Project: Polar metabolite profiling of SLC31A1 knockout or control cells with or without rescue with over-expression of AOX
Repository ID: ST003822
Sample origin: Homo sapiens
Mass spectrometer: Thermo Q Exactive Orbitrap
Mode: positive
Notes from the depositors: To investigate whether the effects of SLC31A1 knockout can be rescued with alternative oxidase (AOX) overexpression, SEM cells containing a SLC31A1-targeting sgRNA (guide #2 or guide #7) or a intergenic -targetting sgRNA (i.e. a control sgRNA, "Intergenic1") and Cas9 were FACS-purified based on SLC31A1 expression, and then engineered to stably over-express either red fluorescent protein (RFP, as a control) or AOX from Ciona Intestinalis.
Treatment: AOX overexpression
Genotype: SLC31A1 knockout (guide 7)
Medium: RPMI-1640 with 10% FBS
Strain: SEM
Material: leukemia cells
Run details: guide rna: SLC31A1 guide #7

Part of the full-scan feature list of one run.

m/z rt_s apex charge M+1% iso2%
120.031 377 3.2e4 - - -
136.039 377 3.0e4 - - -
233.085 378 5.3e4 - - -
346.978 378 2.6e4 - - -
182.067 380 1.4e5 - - -
102.052 380 5.1e4 - - -
197.056 380 4.1e4 - - -
121.076 380 3.1e4 - - -
142.123 380 3.1e4 - - -
233.113 380 2.9e4 - - -
380.166 381 2.8e4 - - -
259.081 381 2.5e4 - - -
345.086 383 5.7e4 - - -
300.201 383 2.5e4 - - -
364.988 384 1.9e5 1 15 -
89.997 384 8.1e4 - - -
162.112 384 6.9e4 - - -
192.131 384 2.8e4 - - -
140.017 384 2.8e4 - - -
414.027 384 2.7e4 - - -
90.108 384 2.6e4 - - -
398.975 386 3.7e4 - - -
331.001 386 3.1e4 - - -
870.940 386 2.9e4 - - -
282.119 386 2.9e4 - - -
157.170 386 2.6e4 - - -
236.113 386 2.6e4 - - -
118.123 387 4.6e4 - - -
152.016 387 3.6e4 - - -
94.065 387 3.0e4 - - -
270.103 387 2.6e4 - - -
382.999 387 2.6e4 - - -
178.123 389 2.0e5 - - -
152.057 389 1.4e5 - - -
293.097 389 1.1e5 - - -
135.085 389 5.9e4 - - -
157.061 389 3.1e4 - - -
153.042 389 3.0e4 - - -
335.015 390 5.2e4 - - -
204.134 390 3.3e4 - - -
168.011 392 3.5e5 1 9 -
102.128 392 2.7e5 - - -
90.091 392 2.3e5 - - -
188.128 392 1.2e5 - - -
286.104 392 9.9e4 - - -
247.129 392 5.9e4 - - -
236.149 392 3.3e4 - - -
544.033 392 2.7e4 - - -
212.103 393 4.9e4 - - -
184.006 393 2.9e4 - - -
350.001 395 5.4e4 - - -
336.023 395 4.1e4 - - -
352.014 396 6.9e4 - - -
173.165 396 4.1e4 - - -
259.045 396 3.0e4 - - -
126.128 396 2.9e4 - - -
175.110 396 2.9e4 - - -
461.971 396 2.7e4 - - -
199.984 396 2.6e4 - - -
161.165 398 2.1e5 1 11 -
501.002 399 9.0e4 - - -
202.119 402 1.3e5 - - -
120.061 404 1.0e5 - - -
148.097 404 1.0e5 - - -
602.000 404 8.0e4 - - -
128.051 404 4.4e4 - - -
214.144 404 3.3e4 - - -
145.066 404 2.7e4 - - -
178.107 404 2.7e4 - - -
146.062 405 1.1e5 - - -
557.991 405 7.6e4 - - -
124.024 405 4.8e4 - - -
524.024 405 4.1e4 - - -
455.032 405 3.4e4 - - -
434.934 407 3.0e5 1 19 15
459.974 407 1.3e5 1 32 -
513.085 407 9.3e4 - - -
247.109 407 7.8e4 - - -
90.547 407 5.6e4 - - -
852.171 407 5.5e4 - - -
830.903 407 5.4e4 - - -
349.140 407 4.7e4 - - -
263.069 407 4.7e4 - - -
337.104 407 3.9e4 - - -
132.095 407 3.4e4 - - -
206.077 408 2.1e5 - - -
157.134 408 1.2e5 - - -
276.107 408 9.9e4 - - -
413.140 408 6.7e4 - - -
224.039 408 4.1e4 - - -
168.069 408 3.6e4 - - -
245.076 410 3.4e5 - - -
367.004 410 3.1e5 - - -
277.055 410 1.4e5 - - -
287.087 410 1.2e5 - - -
294.118 410 6.5e4 - - -
601.334 410 5.7e4 - - -
479.186 410 4.9e4 - - -
838.904 410 4.1e4 - - -
204.044 410 4.1e4 - - -
294.054 410 3.5e4 - - -
436.141 411 1.9e5 - - -
248.094 411 1.8e5 - - -
188.092 411 1.8e5 - - -
358.123 411 1.6e5 - - -
305.097 411 1.6e5 - - -
195.077 411 1.3e5 - - -
310.112 411 1.3e5 - - -
258.108 411 1.1e5 - - -
227.066 411 1.1e5 - - -
122.070 411 1.0e5 - - -
176.038 411 9.3e4 - - -
361.123 411 8.8e4 - - -
158.045 411 7.5e4 - - -
317.097 411 7.2e4 - - -
228.098 411 6.8e4 - - -
386.118 411 6.6e4 - - -
158.027 411 5.9e4 - - -
246.097 411 5.8e4 - - -
653.101 411 5.4e4 - - -
289.103 411 5.3e4 - - -
308.097 411 5.1e4 - - -
276.071 413 3.8e5 - - -
192.050 413 2.7e5 - - -
191.103 413 2.7e5 - - -
182.048 413 2.0e5 - - -
103.039 413 1.9e5 - - -
124.063 413 1.5e5 - - -
433.107 413 1.5e5 - - -
205.082 413 1.4e5 - - -
559.995 413 9.0e4 - - -
188.055 413 8.6e4 - - -
126.055 413 7.8e4 - - -
293.086 413 7.6e4 - - -
454.054 413 7.3e4 - - -
199.071 413 7.3e4 - - -
258.072 413 7.0e4 - - -
350.124 413 6.1e4 - - -
227.103 413 6.0e4 - - -
313.102 413 5.1e4 - - -
378.102 413 4.9e4 - - -
218.066 413 4.5e4 - - -
272.088 413 4.4e4 - - -
235.101 413 3.7e4 - - -
73.065 413 3.1e4 - - -
320.077 414 3.4e5 1 16 -
306.081 414 1.8e5 - - -
317.085 414 1.6e5 - - -
85.028 414 9.4e4 - - -
261.144 414 9.1e4 - - -
205.118 414 9.0e4 - - -
164.092 414 7.8e4 - - -
306.117 414 6.7e4 - - -
155.010 414 6.5e4 - - -
331.064 414 5.4e4 - - -
332.097 414 5.1e4 - - -
288.071 414 5.1e4 - - -
215.103 414 4.9e4 - - -
224.088 414 4.7e4 - - -
912.005 414 4.7e4 - - -
314.086 414 4.3e4 - - -
287.076 414 4.3e4 - - -
315.070 416 1.2e5 - - -
319.081 416 9.1e4 - - -
385.086 416 8.1e4 - - -
326.107 416 7.6e4 - - -
160.024 416 5.4e4 - - -
459.070 416 4.3e4 - - -
233.085 416 4.1e4 - - -
212.055 416 3.6e4 - - -
387.102 417 2.8e5 1 21 -
282.083 417 2.5e5 - - -
836.906 417 2.0e5 1 40 -
401.069 417 1.7e5 - - -
187.108 417 1.6e5 - - -
183.076 417 1.4e5 - - -
123.097 417 1.3e5 - - -
217.118 417 1.2e5 - - -
138.055 417 1.2e5 - - -
167.048 417 9.0e4 - - -
441.061 417 6.5e4 - - -
428.138 417 6.3e4 - - -
424.144 417 6.1e4 - - -
413.067 417 5.8e4 - - -
271.092 417 5.6e4 - - -
379.085 417 5.4e4 - - -
131.053 417 4.7e4 - - -
116.065 419 3.6e5 - - -
272.076 419 1.5e5 - - -
389.122 419 1.3e5 - - -
538.005 419 1.2e5 - - -
183.061 419 1.0e5 - - -
304.102 419 8.6e4 - - -
380.154 419 8.3e4 - - -
852.881 419 7.9e4 - - -
361.075 419 7.8e4 - - -
299.075 419 6.6e4 - - -
243.097 419 6.4e4 - - -
112.039 419 6.4e4 - - -
386.168 419 6.1e4 - - -
